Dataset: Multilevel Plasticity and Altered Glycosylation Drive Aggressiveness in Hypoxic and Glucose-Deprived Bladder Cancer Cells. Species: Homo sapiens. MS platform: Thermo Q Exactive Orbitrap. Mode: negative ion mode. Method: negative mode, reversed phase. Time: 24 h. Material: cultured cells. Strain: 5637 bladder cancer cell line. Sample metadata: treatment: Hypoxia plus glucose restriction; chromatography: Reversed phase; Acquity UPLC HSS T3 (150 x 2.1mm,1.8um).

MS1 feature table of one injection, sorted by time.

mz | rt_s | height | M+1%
390.030 | 77 | 2.2e5 | -
225.916 | 77 | 2.0e5 | -
149.003 | 77 | 1.9e5 | -
283.930 | 77 | 1.8e5 | -
203.005 | 77 | 1.8e5 | -
346.057 | 77 | 1.7e5 | -
235.973 | 77 | 1.5e5 | -
362.052 | 77 | 1.5e5 | -
286.971 | 77 | 1.1e5 | -
315.835 | 77 | 1.0e5 | -
317.831 | 77 | 8.1e4 | -
115.003 | 81 | 5.1e5 | -
277.878 | 81 | 9.9e4 | -
103.039 | 81 | 7.1e4 | -
101.023 | 83 | 2.3e5 | -
196.944 | 83 | 1.2e5 | -
174.865 | 84 | 2.2e5 | -
365.816 | 84 | 7.4e4 | -
285.878 | 84 | 5.9e4 | -
161.925 | 85 | 2.5e5 | -
325.863 | 85 | 7.4e4 | -
249.862 | 85 | 7.1e4 | -
283.852 | 85 | 5.9e4 | -
188.046 | 85 | 5.7e4 | -
260.046 | 87 | 4.4e5 | -
198.075 | 87 | 3.4e5 | -
232.859 | 87 | 2.9e5 | -
214.892 | 87 | 2.4e5 | -
275.011 | 87 | 2.1e5 | -
234.856 | 87 | 2.1e5 | -
267.987 | 87 | 1.5e5 | -
255.961 | 87 | 1.4e5 | -
218.062 | 87 | 1.2e5 | -
344.006 | 87 | 1.1e5 | -
327.990 | 87 | 1.1e5 | -
257.958 | 87 | 9.0e4 | -
145.930 | 87 | 8.3e4 | -
99.008 | 87 | 6.4e4 | -
265.990 | 88 | 4.3e5 | -
282.085 | 88 | 3.2e5 | -
231.872 | 88 | 2.4e5 | -
303.051 | 88 | 1.9e5 | -
204.864 | 88 | 1.8e5 | -
250.017 | 88 | 1.7e5 | -
216.944 | 88 | 1.6e5 | -
275.022 | 88 | 1.5e5 | -
206.915 | 88 | 1.2e5 | -
293.009 | 88 | 1.1e5 | -
244.068 | 88 | 1.0e5 | -
405.977 | 88 | 8.3e4 | -
130.050 | 89 | 1.2e5 | -
178.986 | 89 | 9.7e4 | -
209.935 | 89 | 7.2e4 | -
82.953 | 89 | 5.7e4 | -
375.845 | 91 | 1.4e5 | -
113.024 | 91 | 1.1e5 | -
242.888 | 91 | 8.3e4 | -
128.959 | 91 | 7.8e4 | -
310.932 | 91 | 6.9e4 | -
307.891 | 91 | 6.7e4 | -
137.035 | 91 | 6.4e4 | -
161.045 | 92 | 2.9e5 | -
153.032 | 92 | 2.3e5 | -
285.910 | 92 | 2.2e5 | -
359.872 | 92 | 1.0e5 | -
378.846 | 93 | 8.3e4 | -
290.804 | 93 | 8.0e4 | -
237.908 | 93 | 7.1e4 | -
295.833 | 93 | 6.3e4 | -
257.882 | 96 | 7.4e4 | -
164.934 | 96 | 6.9e4 | -
356.832 | 96 | 6.0e4 | -
169.087 | 96 | 5.3e4 | -
295.906 | 97 | 1.6e5 | -
270.913 | 97 | 6.6e4 | -
189.849 | 97 | 5.1e4 | -
225.002 | 98 | 4.3e5 | -
252.997 | 98 | 2.1e5 | -
180.913 | 98 | 1.4e5 | -
235.945 | 98 | 1.2e5 | -
103.039 | 98 | 9.6e4 | -
187.852 | 98 | 8.7e4 | -
333.793 | 98 | 5.1e4 | -
263.890 | 100 | 1.0e5 | -
396.790 | 100 | 7.3e4 | -
248.901 | 100 | 6.6e4 | -
341.818 | 100 | 5.7e4 | -
291.885 | 101 | 5.0e5 | -
196.885 | 101 | 4.4e5 | -
224.921 | 101 | 3.6e5 | -
318.799 | 101 | 1.0e5 | -
266.886 | 101 | 9.7e4 | -
313.822 | 101 | 6.9e4 | -
252.917 | 101 | 6.5e4 | -
165.939 | 101 | 6.0e4 | -
211.908 | 102 | 1.5e5 | -
129.019 | 102 | 1.0e5 | -
315.805 | 102 | 7.7e4 | -
218.964 | 102 | 6.8e4 | -
187.854 | 102 | 6.2e4 | -
332.796 | 102 | 5.8e4 | -
232.060 | 104 | 5.1e5 | -
299.974 | 104 | 4.1e5 | -
131.034 | 104 | 3.4e5 | -
261.056 | 104 | 2.9e5 | -
187.846 | 104 | 1.4e5 | -
178.985 | 104 | 1.2e5 | -
238.859 | 105 | 1.3e5 | -
308.875 | 105 | 8.2e4 | -
162.850 | 105 | 7.2e4 | -
174.963 | 105 | 7.0e4 | -
160.853 | 105 | 6.7e4 | -
257.914 | 106 | 1.1e5 | -
176.952 | 106 | 9.7e4 | -
175.873 | 106 | 7.5e4 | -
148.967 | 106 | 6.0e4 | -
87.924 | 108 | 2.2e5 | -
278.854 | 108 | 2.0e5 | -
306.860 | 108 | 1.7e5 | -
305.862 | 108 | 1.3e5 | -
249.020 | 108 | 1.0e5 | -
370.838 | 108 | 8.6e4 | -
264.874 | 108 | 8.4e4 | -
189.849 | 108 | 4.9e4 | -
357.840 | 109 | 8.1e4 | -
174.964 | 109 | 7.2e4 | -
267.911 | 110 | 2.4e5 | -
226.918 | 110 | 2.1e5 | -
437.815 | 110 | 1.4e5 | -
219.176 | 110 | 7.8e4 | -
123.008 | 110 | 7.5e4 | -
367.836 | 110 | 7.1e4 | -
316.815 | 110 | 6.6e4 | -
229.964 | 110 | 6.5e4 | -
101.924 | 110 | 6.4e4 | -
334.865 | 110 | 6.2e4 | -
392.847 | 110 | 6.2e4 | -
314.830 | 112 | 8.2e4 | -
330.808 | 112 | 8.0e4 | -
290.862 | 112 | 7.0e4 | -
341.867 | 112 | 6.1e4 | -
214.869 | 112 | 5.5e4 | -
279.862 | 113 | 1.2e5 | -
456.789 | 113 | 1.1e5 | -
308.899 | 113 | 8.5e4 | -
212.916 | 113 | 7.4e4 | -
122.032 | 113 | 7.3e4 | -
247.873 | 113 | 7.2e4 | -
146.944 | 113 | 5.6e4 | -
268.920 | 113 | 5.6e4 | -
198.936 | 114 | 1.0e5 | -
299.883 | 114 | 9.6e4 | -
311.834 | 114 | 9.2e4 | -
317.823 | 114 | 8.9e4 | -
242.876 | 114 | 8.5e4 | -
152.894 | 114 | 8.2e4 | -
339.840 | 114 | 7.8e4 | -
191.035 | 114 | 7.5e4 | -
329.845 | 114 | 7.5e4 | -
354.869 | 114 | 7.1e4 | -
297.932 | 114 | 6.5e4 | -
405.865 | 114 | 6.4e4 | -
100.953 | 114 | 6.3e4 | -
324.881 | 114 | 6.0e4 | -
296.841 | 114 | 5.5e4 | -
178.992 | 115 | 3.9e5 | -
326.853 | 115 | 1.9e5 | -
289.886 | 115 | 1.3e5 | -
214.898 | 115 | 1.2e5 | -
256.894 | 115 | 1.2e5 | -
146.948 | 115 | 8.9e4 | -
242.908 | 115 | 8.8e4 | -
317.881 | 115 | 8.4e4 | -
376.814 | 115 | 8.4e4 | -
267.922 | 115 | 8.3e4 | -
326.844 | 115 | 7.3e4 | -
441.792 | 115 | 7.2e4 | -
312.914 | 115 | 7.1e4 | -
218.964 | 115 | 6.8e4 | -
289.938 | 115 | 6.2e4 | -
275.907 | 117 | 2.8e5 | -
268.875 | 117 | 9.2e4 | -
369.873 | 117 | 6.1e4 | -
134.046 | 118 | 4.7e5 | -
349.014 | 118 | 4.3e5 | -
178.966 | 118 | 3.6e5 | -
178.971 | 118 | 1.6e5 | -
178.985 | 118 | 1.5e5 | -
174.964 | 118 | 7.4e4 | -
240.856 | 118 | 7.1e4 | -
314.003 | 119 | 4.8e5 | -
317.963 | 119 | 4.2e5 | -
283.011 | 119 | 3.9e5 | -
255.992 | 119 | 3.8e5 | -
362.951 | 119 | 3.7e5 | -
381.996 | 119 | 3.1e5 | -
257.989 | 119 | 2.7e5 | -
117.055 | 119 | 1.8e5 | -
162.982 | 119 | 1.1e5 | -
112.991 | 119 | 8.7e4 | -
145.930 | 119 | 7.7e4 | -
171.020 | 119 | 7.4e4 | -
113.988 | 119 | 7.4e4 | -
473.922 | 121 | 4.4e5 | -
344.982 | 121 | 4.1e5 | -
106.992 | 121 | 3.5e5 | -
411.952 | 121 | 3.1e5 | -
314.012 | 121 | 2.7e5 | -
319.960 | 121 | 2.5e5 | -
395.979 | 121 | 2.4e5 | -
250.047 | 121 | 2.3e5 | -
460.891 | 121 | 2.2e5 | -
457.950 | 121 | 2.0e5 | -
218.971 | 121 | 1.8e5 | -
395.935 | 121 | 1.7e5 | -
463.894 | 121 | 1.2e5 | -
335.892 | 121 | 1.2e5 | -
226.862 | 121 | 1.0e5 | -
124.885 | 121 | 8.9e4 | -
228.941 | 121 | 7.8e4 | -
246.966 | 122 | 2.9e5 | -
174.829 | 122 | 1.0e5 | -
134.874 | 122 | 9.9e4 | -
150.972 | 123 | 1.3e5 | -
138.859 | 123 | 6.2e4 | -
357.840 | 125 | 7.1e4 | -
316.815 | 125 | 5.8e4 | -
369.862 | 126 | 7.8e4 | -
174.963 | 126 | 7.6e4 | -
187.854 | 126 | 6.6e4 | -
204.864 | 126 | 5.9e4 | -
129.055 | 127 | 5.2e5 | -
324.847 | 127 | 1.9e5 | -
202.961 | 127 | 7.7e4 | -
441.792 | 127 | 7.4e4 | -
214.870 | 129 | 7.7e4 | -
367.836 | 129 | 6.4e4 | -
438.823 | 129 | 5.2e4 | -
178.990 | 130 | 3.3e5 | -
174.968 | 130 | 2.0e5 | -
214.898 | 130 | 1.6e5 | -
150.993 | 130 | 1.3e5 | -
190.943 | 130 | 1.2e5 | -
146.948 | 130 | 1.1e5 | -
228.980 | 130 | 7.7e4 | -
316.825 | 130 | 7.2e4 | -
224.928 | 130 | 6.3e4 | -
118.965 | 130 | 6.2e4 | -
190.054 | 131 | 4.8e5 | -
299.825 | 131 | 9.5e4 | -
144.909 | 131 | 7.2e4 | -
254.977 | 131 | 6.8e4 | -
299.836 | 131 | 6.0e4 | -
311.834 | 133 | 9.7e4 | -
150.974 | 133 | 8.7e4 | -
263.890 | 133 | 7.5e4 | -
152.904 | 134 | 1.0e5 | -
195.888 | 134 | 7.7e4 | -
305.911 | 134 | 6.9e4 | -
205.916 | 134 | 6.6e4 | -
240.830 | 134 | 5.8e4 | -
392.848 | 134 | 5.5e4 | -
174.942 | 135 | 2.0e5 | -
214.863 | 135 | 1.6e5 | -
187.845 | 135 | 1.5e5 | -
190.913 | 135 | 1.2e5 | -
146.928 | 135 | 1.1e5 | -
189.843 | 135 | 9.5e4 | -
257.913 | 135 | 7.8e4 | -
224.891 | 135 | 6.5e4 | -
178.993 | 136 | 2.4e5 | -
187.848 | 136 | 1.3e5 | -
187.877 | 136 | 9.5e4 | -
215.093 | 136 | 8.7e4 | -
201.077 | 136 | 8.5e4 | -
326.843 | 136 | 8.5e4 | -
168.875 | 138 | 9.0e4 | -
148.942 | 138 | 6.3e4 | -
208.098 | 138 | 6.0e4 | -
103.039 | 139 | 1.4e5 | -
174.963 | 139 | 1.0e5 | -
296.949 | 139 | 1.0e5 | -
288.807 | 139 | 7.0e4 | -
243.904 | 139 | 6.9e4 | -
289.073 | 140 | 3.4e5 | -
243.034 | 140 | 1.3e5 | -
294.880 | 140 | 7.1e4 | -
80.974 | 140 | 6.3e4 | -
137.024 | 142 | 2.0e5 | -
258.992 | 142 | 9.4e4 | -
384.848 | 142 | 5.8e4 | -
154.947 | 143 | 6.9e4 | -
387.860 | 143 | 6.5e4 | -
295.917 | 143 | 6.0e4 | -
178.051 | 144 | 1.9e5 | -
310.950 | 144 | 8.8e4 | -
127.039 | 144 | 5.7e4 | -
203.093 | 146 | 2.3e5 | -
190.935 | 146 | 8.5e4 | -
464.824 | 146 | 7.3e4 | -
239.060 | 147 | 1.9e5 | -
214.891 | 147 | 1.1e5 | -
157.050 | 147 | 1.1e5 | -
143.071 | 148 | 3.7e5 | -
242.876 | 148 | 1.1e5 | -
307.938 | 148 | 5.9e4 | -
165.055 | 150 | 8.5e4 | -
101.924 | 150 | 7.6e4 | -
424.785 | 150 | 7.2e4 | -
286.039 | 151 | 4.0e5 | -
236.044 | 151 | 1.4e5 | -
324.792 | 151 | 6.8e4 | -
220.897 | 151 | 6.7e4 | -
309.868 | 151 | 6.7e4 | -
249.911 | 151 | 6.0e4 | -
121.906 | 151 | 5.9e4 | -
297.932 | 152 | 1.0e5 | -
171.020 | 152 | 7.7e4 | -
152.894 | 152 | 7.3e4 | -
362.876 | 152 | 7.2e4 | -
341.837 | 152 | 6.8e4 | -
84.990 | 154 | 1.5e5 | -
75.008 | 154 | 5.9e4 | -
185.082 | 155 | 2.5e5 | -
354.977 | 156 | 4.0e5 | -
343.026 | 156 | 2.9e5 | -
339.005 | 156 | 2.6e5 | -
315.031 | 156 | 1.9e5 | -
277.034 | 156 | 1.5e5 | -
213.964 | 156 | 1.3e5 | -
167.038 | 157 | 9.6e4 | -
329.846 | 157 | 9.0e4 | -
150.915 | 157 | 8.3e4 | -
449.849 | 157 | 7.3e4 | -
518.833 | 157 | 6.8e4 | -
222.900 | 157 | 6.1e4 | -
205.108 | 159 | 9.2e4 | -
195.888 | 159 | 8.5e4 | -
230.997 | 159 | 7.1e4 | -
253.076 | 160 | 2.8e5 | -
222.851 | 160 | 7.1e4 | -
218.931 | 160 | 6.6e4 | -
178.984 | 161 | 1.1e5 | -
199.098 | 161 | 1.1e5 | -
115.076 | 161 | 1.1e5 | -
187.848 | 161 | 8.5e4 | -
214.864 | 161 | 8.1e4 | -
222.864 | 161 | 6.2e4 | -
273.008 | 163 | 3.9e5 | -
257.035 | 163 | 2.6e5 | -
261.057 | 163 | 1.8e5 | -
246.927 | 163 | 8.0e4 | -
155.071 | 163 | 6.6e4 | -
316.870 | 163 | 6.1e4 | -
183.848 | 163 | 5.8e4 | -
316.816 | 163 | 5.7e4 | -
192.950 | 163 | 5.4e4 | -
441.189 | 164 | 3.4e5 | -
256.839 | 164 | 9.4e4 | -
163.839 | 164 | 6.2e4 | -
259.028 | 165 | 2.0e5 | -
138.859 | 165 | 7.5e4 | -
124.885 | 165 | 6.8e4 | -
217.108 | 167 | 3.1e5 | -
179.035 | 167 | 1.6e5 | -
174.947 | 167 | 1.4e5 | -
161.933 | 167 | 8.0e4 | -
187.014 | 167 | 6.4e4 | -
211.098 | 168 | 2.5e5 | -
135.044 | 168 | 1.6e5 | -
256.894 | 168 | 6.4e4 | -
168.030 | 169 | 1.2e5 | -
226.970 | 169 | 9.5e4 | -
149.024 | 169 | 8.1e4 | -
280.942 | 171 | 4.1e5 | -
278.903 | 171 | 4.1e5 | -
342.825 | 171 | 1.5e5 | -
172.069 | 171 | 8.9e4 | -
120.898 | 171 | 7.5e4 | -
261.135 | 172 | 4.0e5 | -
175.097 | 172 | 1.0e5 | -
268.875 | 172 | 9.5e4 | -
296.841 | 172 | 6.9e4 | -
150.915 | 172 | 6.4e4 | -
127.076 | 173 | 2.7e5 | -
307.113 | 173 | 2.7e5 | -
438.858 | 173 | 7.9e4 | -
178.920 | 173 | 7.4e4 | -
308.887 | 173 | 6.5e4 | -
165.055 | 175 | 2.0e5 | -
396.839 | 175 | 1.5e5 | -
194.990 | 175 | 1.2e5 | -
270.992 | 175 | 1.1e5 | -
358.974 | 175 | 7.1e4 | -
307.938 | 175 | 6.8e4 | -
201.113 | 175 | 6.8e4 | -
121.906 | 175 | 6.4e4 | -
341.837 | 175 | 5.6e4 | -
328.886 | 176 | 1.2e5 | -
309.868 | 176 | 9.0e4 | -
